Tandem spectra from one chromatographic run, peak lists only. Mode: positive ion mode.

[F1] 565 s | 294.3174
mz I
294.319 100
254.284 10
107.085 9
228.047 8
204.119 8
277.215 8
93.072 7
144.997 6
235.239 6
182.067 6

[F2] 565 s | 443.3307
mz I
443.332 100
441.323 19
359.022 14
403.303 14
153.003 13
167.059 12
277.264 11
93.070 10
399.241 10
138.986 9

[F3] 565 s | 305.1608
mz I
305.156 100
303.148 18
212.235 18
113.056 9
137.082 8
243.214 8
221.099 7
244.108 6
247.170 6
181.060 5

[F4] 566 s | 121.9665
mz I
121.966 100
79.057 5
118.995 4
105.071 4

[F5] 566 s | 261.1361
mz I
163.086 100
110.096 93
135.110 93
246.156 86
227.084 72
219.094 69
232.102 69
220.164 65
246.120 65

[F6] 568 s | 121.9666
mz I
121.966 100
80.939 7
77.040 6

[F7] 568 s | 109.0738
mz I
109.076 100
108.079 14
108.055 4
108.911 3

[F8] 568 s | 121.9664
mz I
121.965 100
96.057 7

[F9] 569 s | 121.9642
mz I
121.964 100
105.070 5
98.951 5
103.953 3
106.073 2

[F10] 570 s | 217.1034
mz I
217.104 100
188.097 10
135.050 9
121.032 6
147.054 6
146.098 5

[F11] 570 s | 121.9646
mz I
121.966 100
98.955 6

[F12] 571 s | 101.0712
mz I
101.071 100
100.076 11
100.094 2

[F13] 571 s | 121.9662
mz I
121.965 100
95.050 8

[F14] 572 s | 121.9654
mz I
121.966 100
105.072 9
113.031 6

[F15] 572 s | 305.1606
mz I
303.149 100
303.102 70
212.238 68
124.081 52
196.072 43
171.019 41
152.997 35
195.127 35
199.068 33
276.124 27

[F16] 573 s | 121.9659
mz I
121.966 100
108.068 5
80.941 3
103.958 3

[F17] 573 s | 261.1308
mz I
261.130 100
160.127 7
127.114 6
203.129 5
132.037 4
217.155 4
152.077 4

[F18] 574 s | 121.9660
mz I
121.966 100
78.034 8
106.062 6

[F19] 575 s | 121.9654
mz I
121.966 100
105.069 2
105.958 2
103.955 2

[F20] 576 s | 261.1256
mz I
261.129 100
126.013 4
191.087 4
225.186 3
105.067 2
149.066 2
174.065 2

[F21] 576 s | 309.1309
mz I
309.130 100
307.172 17
307.309 10
85.099 8
176.097 7
275.279 7
171.011 7
248.092 7
101.067 6
89.047 6

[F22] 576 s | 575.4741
mz I
575.476 100
224.986 27
573.364 21
239.000 15
327.094 14
559.421 12
121.013 12
157.869 12
573.425 12
85.064 11

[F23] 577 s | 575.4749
mz I
575.475 100
573.433 30
573.396 22
573.466 20
239.006 18
178.999 18
235.082 18
573.342 18
409.167 16
572.034 16

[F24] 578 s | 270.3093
mz I
230.134 100
228.123 94
79.053 79
199.206 74
124.087 65
195.120 62
213.108 62
251.201 59
165.159 53

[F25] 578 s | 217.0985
mz I
217.102 100
174.099 11
160.088 7
136.088 7
190.093 4

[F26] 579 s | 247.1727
mz I
124.087 100
247.171 16
206.141 10
123.099 6
83.058 5
208.088 5
149.080 5
160.085 5
142.081 4
88.057 4

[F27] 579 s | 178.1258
mz I
119.047 100
137.072 35
91.055 34
120.041 32

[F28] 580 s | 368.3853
mz I
324.323 100
291.156 81
184.173 67
355.073 67
268.984 65
107.085 63
327.160 60
217.152 58
101.060 56
355.040 56

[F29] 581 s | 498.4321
mz I
475.400 100
171.014 67
476.400 63
137.007 47
153.004 45
121.012 32
477.400 18
223.119 17
155.017 17
391.306 16

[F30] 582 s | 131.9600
mz I
121.966 100
131.964 29
86.095 26
130.160 6

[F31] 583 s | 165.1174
mz I
124.087 100
83.059 8
125.070 7
148.091 6
123.095 5
125.089 5
84.045 3
109.067 3
107.059 2

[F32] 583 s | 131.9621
mz I
121.966 100
86.097 40
131.964 19
91.055 5
122.971 5
114.093 4
87.100 4

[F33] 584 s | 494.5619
mz I
494.566 100
475.398 59
153.003 14
121.012 13
137.009 12
171.013 11
155.019 5
223.114 4
391.312 3
475.482 3

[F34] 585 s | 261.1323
mz I
261.129 100
259.111 12
218.132 10
119.092 9
160.964 6
165.107 5

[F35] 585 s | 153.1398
mz I
153.138 100
126.069 6
125.102 4
120.081 3
112.072 3
97.076 2

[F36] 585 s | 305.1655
mz I
303.143 100
303.233 36
91.054 30
212.237 25
138.129 23
192.076 21
188.078 18
290.284 16
303.309 15
200.110 14

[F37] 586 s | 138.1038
mz I
138.101 100
126.972 14
97.015 6
136.167 5

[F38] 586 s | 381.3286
mz I
381.328 100
211.122 6
210.121 4
363.318 4
111.038 3
212.133 3
197.109 2
131.043 2
145.042 2
231.872 2

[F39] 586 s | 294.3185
mz I
294.317 100
292.306 15
137.107 7
254.292 7
290.838 5
177.124 5
120.077 5
123.035 5
163.145 5
179.146 5

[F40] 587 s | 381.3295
mz I
381.328 100
197.107 8
211.125 7
212.125 6
145.042 5
363.316 5
129.046 4
347.295 3
379.186 3
338.337 3

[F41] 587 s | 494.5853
mz I
475.399 100
171.013 34
153.003 32
121.014 20
155.019 15
137.006 13
477.407 11
239.111 7
119.001 6
139.024 5

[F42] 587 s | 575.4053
mz I
575.410 100
573.364 17
573.523 11
495.252 10
254.996 8
573.417 8
573.481 7
211.035 7
510.288 7
280.139 7

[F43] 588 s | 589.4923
mz I
589.487 100
347.260 14
587.547 14
587.456 10
587.497 9
587.414 8
111.123 7
558.022 7
137.005 7
265.152 6

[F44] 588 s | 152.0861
mz I
152.087 100
84.041 67
112.074 51
93.072 45
83.061 44
111.066 44
112.057 38
123.079 33

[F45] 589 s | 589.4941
mz I
589.497 100
587.550 29
347.267 29
587.409 23
587.492 12
194.129 12
587.452 11
347.226 10
586.515 9
418.260 9

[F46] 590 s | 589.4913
mz I
589.494 100
587.539 34
310.314 26
245.943 11
586.427 11
302.150 10
113.053 9
586.574 9
587.421 9
587.493 9

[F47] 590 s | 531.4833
mz I
531.487 100
197.004 12
529.331 11
83.082 10
281.105 10
528.489 10
246.156 9
529.373 9
185.159 8
213.008 7

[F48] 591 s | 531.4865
mz I
531.483 100
528.503 14
529.465 11
529.396 10
214.984 10
286.038 10
97.104 9
513.486 9
169.046 8
283.253 8

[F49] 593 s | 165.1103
mz I
124.087 100
165.114 34
83.059 13
84.043 11
125.086 10
148.087 6
122.035 3
132.959 3
108.057 2

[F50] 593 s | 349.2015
mz I
268.057 100
151.094 70
347.139 66
91.054 60
206.068 43
347.184 40
154.030 33
257.042 33
347.290 31
292.299 30

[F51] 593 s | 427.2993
mz I
427.303 100
167.056 65
149.044 46
168.057 12
242.275 11
264.308 11
385.321 10
403.112 10
133.054 9
170.992 9

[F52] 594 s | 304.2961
mz I
304.300 100
212.238 12
302.199 9
113.062 9
219.137 7
259.136 7
180.116 6
302.311 6
166.850 5
184.106 4

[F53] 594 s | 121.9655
mz I
121.965 100
82.064 2

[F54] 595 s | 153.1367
mz I
153.138 100
135.093 6
137.094 5
111.054 5
136.042 4
109.073 4
125.087 3
134.992 3
83.061 3
110.073 3

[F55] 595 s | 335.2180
mz I
335.219 100
333.202 44
139.004 14
333.331 10
187.099 10
92.052 9
305.156 8
333.144 8
280.001 7
186.100 7

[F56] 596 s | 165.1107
mz I
124.086 100
165.112 89
148.087 13
125.073 11
83.058 9
84.048 7
124.058 7
136.111 6
148.050 4
107.061 4

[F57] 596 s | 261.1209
mz I
204.129 100
134.069 69
162.132 54
126.080 44
185.084 42

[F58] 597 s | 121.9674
mz I
121.966 100
122.096 8
122.058 2

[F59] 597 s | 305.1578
mz I
305.160 100
91.055 8
303.143 7
212.239 7
213.058 4
221.108 4
215.192 4
264.041 4
178.116 4
213.240 4

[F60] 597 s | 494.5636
mz I
494.566 100
475.400 26
171.014 20
155.017 14
137.009 10
153.006 9
121.014 7
492.500 5
457.393 4
237.229 4

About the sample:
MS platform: maXis
Study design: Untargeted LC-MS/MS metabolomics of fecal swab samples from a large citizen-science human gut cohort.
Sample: run type: blank
Title: AmericanGut3K dataset
